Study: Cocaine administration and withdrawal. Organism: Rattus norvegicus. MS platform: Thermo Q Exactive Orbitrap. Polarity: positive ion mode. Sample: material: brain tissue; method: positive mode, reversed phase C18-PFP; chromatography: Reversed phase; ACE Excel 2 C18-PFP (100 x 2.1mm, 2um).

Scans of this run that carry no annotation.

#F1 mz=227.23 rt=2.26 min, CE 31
mz,intensity
209.17,100
100.17,6
210.21,5

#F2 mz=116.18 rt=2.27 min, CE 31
mz,intensity
70.11,100
84.10,8

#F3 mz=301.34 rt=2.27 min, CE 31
mz,intensity
244.29,100
201.14,63
145.15,61
203.20,37
159.15,35
230.21,29
245.28,29
160.22,27
220.24,22
202.16,21
216.19,11
243.60,11
242.31,11
101.22,10

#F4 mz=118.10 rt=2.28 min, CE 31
mz,intensity
72.18,100

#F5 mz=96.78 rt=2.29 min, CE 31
mz,intensity
69.04,100
79.27,42
55.27,24
78.39,9

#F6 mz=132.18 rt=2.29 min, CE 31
mz,intensity
86.11,100

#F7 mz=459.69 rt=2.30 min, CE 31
mz,intensity
450.58,100
156.16,59
368.13,56
445.97,50
443.20,48
427.21,19
412.32,18
377.24,10
446.67,7
341.31,6
459.97,6
226.23,5
406.94,4
395.18,4

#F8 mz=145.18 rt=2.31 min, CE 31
mz,intensity
85.12,100
127.04,52
86.20,6
103.14,5
99.18,4

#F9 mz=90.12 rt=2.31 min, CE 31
mz,intensity
72.09,100
62.09,75
61.44,39
60.71,15
73.15,7
90.20,4

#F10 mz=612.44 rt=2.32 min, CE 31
mz,intensity
574.71,100
600.36,47
569.31,16
594.30,14
560.57,12
490.33,10
508.25,8
554.70,8
556.21,7
557.04,7
526.63,7
462.51,7
552.19,5
566.73,5

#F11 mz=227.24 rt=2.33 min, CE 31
mz,intensity
209.18,100
100.15,7
210.21,3

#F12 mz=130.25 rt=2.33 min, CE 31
mz,intensity
74.14,100
130.19,48
57.20,15
84.17,7
112.14,5
75.15,4

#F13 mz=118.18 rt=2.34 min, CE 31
mz,intensity
72.13,100

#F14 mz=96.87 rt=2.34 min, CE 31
mz,intensity
69.30,100
79.20,61
67.20,22
80.11,8
97.14,7

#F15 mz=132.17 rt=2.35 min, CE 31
mz,intensity
86.12,100

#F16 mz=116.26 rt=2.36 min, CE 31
mz,intensity
70.10,100
84.08,6

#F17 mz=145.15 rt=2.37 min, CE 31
mz,intensity
85.11,100
127.07,56
86.17,7
103.08,5
99.12,4

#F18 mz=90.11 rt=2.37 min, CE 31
mz,intensity
72.06,100
62.05,98
61.38,22
90.15,5

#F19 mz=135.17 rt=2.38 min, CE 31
mz,intensity
89.16,100

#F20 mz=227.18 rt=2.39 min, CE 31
mz,intensity
209.18,100
100.15,6

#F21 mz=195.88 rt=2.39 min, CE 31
mz,intensity
163.92,100
178.14,9
177.07,6
154.09,4
151.10,3
153.15,3

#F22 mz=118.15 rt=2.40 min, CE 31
mz,intensity
72.12,100

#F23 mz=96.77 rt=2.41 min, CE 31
mz,intensity
69.10,100
79.11,61
68.18,23
67.37,12
55.14,10
82.24,4

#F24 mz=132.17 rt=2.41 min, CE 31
mz,intensity
86.17,100

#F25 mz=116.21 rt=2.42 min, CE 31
mz,intensity
70.09,100
84.15,5

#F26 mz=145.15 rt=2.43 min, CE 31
mz,intensity
85.15,100
127.11,50
86.12,6
103.18,5
99.21,5

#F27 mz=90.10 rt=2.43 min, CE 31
mz,intensity
72.10,100
62.13,58
61.30,45
90.09,4

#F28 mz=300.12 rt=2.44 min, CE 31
mz,intensity
283.16,100

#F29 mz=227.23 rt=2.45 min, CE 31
mz,intensity
209.17,100
100.13,6
210.20,5
114.13,4

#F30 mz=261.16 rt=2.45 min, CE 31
mz,intensity
132.13,100
86.15,29
244.19,28
243.14,6
198.10,5

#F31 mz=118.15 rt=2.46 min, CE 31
mz,intensity
72.14,100

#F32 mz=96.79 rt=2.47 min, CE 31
mz,intensity
69.10,100
55.27,26
79.09,23
68.06,6
82.15,4

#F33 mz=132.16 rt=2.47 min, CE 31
mz,intensity
86.12,100

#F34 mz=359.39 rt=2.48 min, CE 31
mz,intensity
301.29,100
303.29,22
302.32,20
244.20,13
161.14,13
201.14,8
145.17,8
341.35,7
288.30,7
141.20,6
245.24,5
159.26,4
316.19,4
304.37,3

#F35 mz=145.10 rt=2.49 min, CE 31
mz,intensity
85.12,100
127.06,50
86.13,6
103.17,4
99.18,4

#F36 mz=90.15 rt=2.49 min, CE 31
mz,intensity
72.12,100
62.07,61
61.38,36
73.17,5

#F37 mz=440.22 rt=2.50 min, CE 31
mz,intensity
223.11,100
152.10,30
224.16,8

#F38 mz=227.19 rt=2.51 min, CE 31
mz,intensity
209.18,100
100.15,6
210.18,4

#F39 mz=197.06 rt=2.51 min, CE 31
mz,intensity
179.07,100
178.23,9
151.13,8
169.16,6
163.94,4

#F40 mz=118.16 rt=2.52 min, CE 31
mz,intensity
72.14,100

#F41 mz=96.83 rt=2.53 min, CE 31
mz,intensity
69.17,100
79.18,92
55.09,57
68.19,44

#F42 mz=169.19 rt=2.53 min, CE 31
mz,intensity
151.12,100
152.13,14
150.25,5

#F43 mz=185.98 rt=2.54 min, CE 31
mz,intensity
110.10,100
167.11,32
111.18,8
168.07,4

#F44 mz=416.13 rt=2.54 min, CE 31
mz,intensity
399.04,100
343.10,5

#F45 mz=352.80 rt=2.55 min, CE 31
mz,intensity
311.15,100
294.07,39
335.21,17
162.23,15
202.07,14
214.04,11
216.18,11
295.16,6
215.05,6
334.23,6
123.17,5
204.17,4
306.30,4
312.27,4

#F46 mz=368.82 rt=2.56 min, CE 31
mz,intensity
185.11,100
341.29,46
338.23,43
339.25,36
340.13,31
361.31,27
350.05,26
337.00,25
323.38,23
351.14,21
352.35,13
360.46,12
281.14,11
332.23,11

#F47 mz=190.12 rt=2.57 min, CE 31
mz,intensity
171.98,100
190.05,22
173.08,9
144.07,7

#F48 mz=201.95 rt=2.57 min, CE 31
mz,intensity
143.10,100
159.09,100
184.08,54
183.05,43
185.18,26
160.19,21
142.11,19
156.09,16
157.12,13
173.14,11
129.00,10
174.12,9
155.13,9
144.18,7

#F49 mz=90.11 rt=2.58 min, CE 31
mz,intensity
61.98,100
72.15,81
61.20,11
73.15,8
71.52,7
90.13,3

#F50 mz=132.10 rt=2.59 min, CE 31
mz,intensity
86.13,100

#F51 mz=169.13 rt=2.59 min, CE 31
mz,intensity
151.11,100
150.11,24

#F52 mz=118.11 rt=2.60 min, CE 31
mz,intensity
72.15,100

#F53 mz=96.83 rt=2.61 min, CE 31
mz,intensity
69.16,100
79.16,37
55.31,37
97.17,22
68.12,16
67.35,6
57.21,3

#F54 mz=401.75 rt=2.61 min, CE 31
mz,intensity
383.54,100
384.22,56
355.43,52
381.09,35
330.29,32
381.94,30
251.17,26
370.30,25
250.31,24
317.29,23
385.12,22
356.48,20
369.15,20
316.23,20

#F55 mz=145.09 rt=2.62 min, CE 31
mz,intensity
85.09,100
127.04,52
86.11,7
103.20,5
99.11,4

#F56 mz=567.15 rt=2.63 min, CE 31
mz,intensity
511.54,100
516.06,19
558.21,12
333.16,8
205.01,8
177.20,7

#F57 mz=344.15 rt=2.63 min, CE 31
mz,intensity
327.28,100

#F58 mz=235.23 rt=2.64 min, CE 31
mz,intensity
86.16,100
87.20,4

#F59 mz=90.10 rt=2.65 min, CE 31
mz,intensity
72.06,100
62.21,61
61.55,54
60.29,5
72.96,3

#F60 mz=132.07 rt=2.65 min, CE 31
mz,intensity
86.11,100

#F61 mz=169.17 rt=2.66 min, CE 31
mz,intensity
151.21,100
150.17,26

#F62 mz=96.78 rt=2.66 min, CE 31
mz,intensity
69.04,100
55.10,86
79.22,65
67.32,6

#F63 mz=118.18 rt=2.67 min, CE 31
mz,intensity
72.12,100

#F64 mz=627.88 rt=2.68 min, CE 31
mz,intensity
619.10,100
618.44,75
614.75,54
430.07,51
556.42,36
201.23,35
558.17,34
581.98,33
569.48,23
559.07,20
384.18,20
603.05,18
567.21,17
609.00,17

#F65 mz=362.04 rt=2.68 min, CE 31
mz,intensity
344.07,100

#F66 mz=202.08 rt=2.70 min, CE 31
mz,intensity
156.06,100
155.12,28
184.98,10
157.14,6
154.16,5

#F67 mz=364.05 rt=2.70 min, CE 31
mz,intensity
346.09,100
345.12,50

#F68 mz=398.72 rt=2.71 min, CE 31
mz,intensity
351.98,100
380.13,92
381.21,84
388.76,83
343.31,53
245.86,52
382.36,51
180.07,47
342.42,40
334.32,39
370.36,35
341.24,35
383.01,35
156.17,34

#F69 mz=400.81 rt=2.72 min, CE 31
mz,intensity
200.03,100
202.01,69
201.07,33
154.10,11
156.19,8
383.23,4
341.07,3

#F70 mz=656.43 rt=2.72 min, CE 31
mz,intensity
644.93,100
595.34,19
643.22,11
623.33,9
644.17,8
647.44,8
569.46,5
596.03,5
638.60,4
636.45,4
563.29,4
591.25,4
618.80,4
629.74,3

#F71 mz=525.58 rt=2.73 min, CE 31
mz,intensity
483.83,100
511.48,70
514.77,35
245.06,24
515.81,15
217.19,11
476.49,7
473.25,6
498.90,6
416.24,5
512.72,4
427.36,4
319.20,4
504.35,3

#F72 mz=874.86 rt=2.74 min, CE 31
mz,intensity
823.16,100
862.89,67
793.44,44
817.24,36
863.74,36
853.32,31
664.10,30
830.45,27
836.89,25
836.23,25
829.07,19
824.06,18
856.89,17
674.34,16

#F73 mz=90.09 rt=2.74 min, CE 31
mz,intensity
72.05,100
61.95,90
61.12,23
72.95,5

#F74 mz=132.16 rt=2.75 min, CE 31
mz,intensity
86.15,100

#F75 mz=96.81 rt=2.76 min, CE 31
mz,intensity
69.17,100
79.00,52
55.15,38
67.10,33
68.04,24
97.18,22
70.27,5

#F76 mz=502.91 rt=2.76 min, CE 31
mz,intensity
451.76,100
447.48,98
205.07,27
177.11,20
333.23,12
484.07,8
493.76,5
488.55,5
449.19,5
206.11,4
334.20,3
332.61,3

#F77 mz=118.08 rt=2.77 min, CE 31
mz,intensity
72.12,100

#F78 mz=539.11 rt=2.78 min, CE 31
mz,intensity
377.16,100

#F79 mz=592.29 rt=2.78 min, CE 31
mz,intensity
483.90,100
263.01,26
511.53,25
235.23,24
512.80,21
448.95,20
566.74,14
504.15,13
569.75,13
431.11,10
434.76,10
515.94,10
440.06,8
578.12,8

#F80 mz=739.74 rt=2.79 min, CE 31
mz,intensity
644.84,100
674.04,59
681.62,47
674.73,46
664.05,27
669.85,23
687.20,20
235.16,19
263.10,17
687.99,12
692.22,12
682.50,11
627.81,8
665.27,8

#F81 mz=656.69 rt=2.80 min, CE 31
mz,intensity
644.82,100
564.05,29
595.82,29
644.03,18
276.18,11
623.50,10
630.37,9
647.54,8
646.43,7
244.99,6
628.00,6
223.15,6
642.92,5
587.11,4

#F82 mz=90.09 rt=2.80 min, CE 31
mz,intensity
72.10,100
62.12,59
61.46,36
60.67,13
73.12,4

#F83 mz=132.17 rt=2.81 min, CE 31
mz,intensity
86.12,100

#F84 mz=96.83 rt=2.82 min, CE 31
mz,intensity
69.15,100
79.14,28
97.18,26
55.10,23
67.14,4

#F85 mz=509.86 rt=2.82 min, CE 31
mz,intensity
458.95,100
454.50,96
204.98,32
177.14,31
333.12,17
501.12,10
449.43,7
492.99,5
205.97,5
456.05,5
496.72,4
458.29,4
495.61,4
350.28,3

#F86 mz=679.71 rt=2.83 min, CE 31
mz,intensity
605.73,100
568.66,24
599.78,21
667.58,17
611.30,16
633.71,14
604.99,8
333.08,8
549.82,7
668.31,6
607.00,4
663.70,4
204.97,4
437.32,3

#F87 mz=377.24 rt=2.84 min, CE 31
mz,intensity
243.13,100
359.20,10
244.13,10

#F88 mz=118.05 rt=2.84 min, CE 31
mz,intensity
72.13,100

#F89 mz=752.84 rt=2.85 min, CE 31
mz,intensity
739.37,100
695.65,57
697.52,54
723.35,47
680.24,42
679.10,38
733.14,29
735.27,29
677.53,26
730.73,25
613.84,25
707.17,24
724.61,23
659.27,20

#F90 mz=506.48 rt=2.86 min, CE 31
mz,intensity
450.87,100
455.33,83
204.99,28
177.11,23
333.14,15
497.64,11
491.92,9
488.50,7
446.39,6
334.09,4
449.31,4

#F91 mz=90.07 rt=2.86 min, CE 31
mz,intensity
72.12,100
61.95,85
61.01,16
59.43,3
